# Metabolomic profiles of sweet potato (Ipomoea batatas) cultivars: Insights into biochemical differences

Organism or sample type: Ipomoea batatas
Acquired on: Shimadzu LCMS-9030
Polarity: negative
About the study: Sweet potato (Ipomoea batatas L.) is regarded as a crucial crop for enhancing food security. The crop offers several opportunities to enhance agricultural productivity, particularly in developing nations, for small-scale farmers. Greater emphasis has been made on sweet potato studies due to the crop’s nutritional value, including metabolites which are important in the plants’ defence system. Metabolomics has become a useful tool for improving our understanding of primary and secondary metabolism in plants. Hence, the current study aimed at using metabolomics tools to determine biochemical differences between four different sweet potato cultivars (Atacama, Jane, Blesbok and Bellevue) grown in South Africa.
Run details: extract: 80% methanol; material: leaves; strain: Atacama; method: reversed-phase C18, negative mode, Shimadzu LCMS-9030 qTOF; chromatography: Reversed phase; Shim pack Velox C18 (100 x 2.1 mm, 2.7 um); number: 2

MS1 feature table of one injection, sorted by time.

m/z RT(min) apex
760.1155 3.91 2.7e3
915.1669 3.91 1.4e3
401.0884 3.91 1.1e3
525.1077 3.91 1.1e3
900.2255 3.91 1.1e3
779.1817 3.91 2.1e3
863.1716 3.91 2.0e3
901.1905 3.91 1.8e3
611.1187 3.91 1.7e3
958.2654 3.91 1.7e3
629.1164 3.91 1.3e3
875.1996 3.91 1.2e3
519.2303 3.91 1.1e3
998.2134 3.91 1.0e3
823.1593 3.92 3.1e3
463.2554 3.92 2.8e3
969.2732 3.92 1.9e3
957.2389 3.92 1.8e3
734.1017 3.92 1.6e3
511.0919 3.92 1.5e3
761.1171 3.92 1.3e3
433.1046 3.92 1.0e3
997.2118 3.92 9.7e2
855.1897 3.92 2.3e3
519.1945 3.92 2.1e3
495.0443 3.92 1.7e3
629.1969 3.92 1.4e3
377.1816 3.92 1.2e3
512.1487 3.92 1.0e3
825.1669 3.92 1.0e3
781.2026 3.92 3.3e3
507.1066 3.92 2.7e3
553.1608 3.92 2.4e3
815.2060 3.92 2.2e3
509.0885 3.92 1.8e3
326.1001 3.92 1.6e3
968.2955 3.92 1.6e3
925.1536 3.92 1.4e3
503.0528 3.92 1.2e3
872.1804 3.92 1.1e3
857.1972 3.92 1.1e3
583.1082 3.92 1.1e3
357.1559 3.93 1.6e3
513.1626 3.93 1.6e3
697.1694 3.93 1.4e3
300.0275 3.93 1.3e3
476.0357 3.93 1.0e3
339.1091 3.93 2.0e3
588.2488 3.93 1.3e3
914.1452 3.93 9.6e2
502.0512 3.94 3.8e3
969.2940 3.94 1.2e3
515.4599 3.94 1.2e3
530.1392 3.94 3.7e3
696.1611 3.94 3.2e3
453.1427 3.94 1.4e3
856.1973 3.94 1.4e3
767.0957 3.94 1.0e3
967.2897 3.94 3.5e3
767.1843 3.94 3.0e3
726.2125 3.94 2.1e3
727.2226 3.94 1.8e3
710.1790 3.94 1.6e3
515.5474 3.94 1.4e3
497.0234 3.94 1.2e3
473.2035 3.94 1.2e3
895.1789 3.94 1.1e3
529.1005 3.95 3.0e3
498.1416 3.95 1.6e3
440.0965 3.95 1.5e3
635.1587 3.95 1.4e3
367.0132 3.95 1.3e3
897.1848 3.95 9.9e2
785.1746 3.95 9.7e2
411.1339 3.95 2.8e3
951.2075 3.95 1.4e3
657.1514 3.95 1.1e3
827.1884 3.95 1.1e3
625.1251 3.96 3.2e3
543.1255 3.96 2.4e3
475.2196 3.96 2.2e3
797.1941 3.96 1.9e3
849.1414 3.96 1.2e3
611.2060 3.96 1.2e3
665.1541 3.96 1.2e3
717.1443 3.96 1.1e3
637.1647 3.96 9.8e2
193.6831 3.96 2.2e3
977.2390 3.96 1.9e3
672.1244 3.96 1.4e3
689.1553 3.96 1.4e3
573.0753 3.96 1.1e3
193.4442 3.96 3.0e3
977.2128 3.96 2.4e3
539.1041 3.96 1.5e3
193.7338 3.96 1.4e3
337.1504 3.96 1.4e3
479.1965 3.96 1.3e3
659.2597 3.96 1.1e3
196.0588 3.96 1.1e3
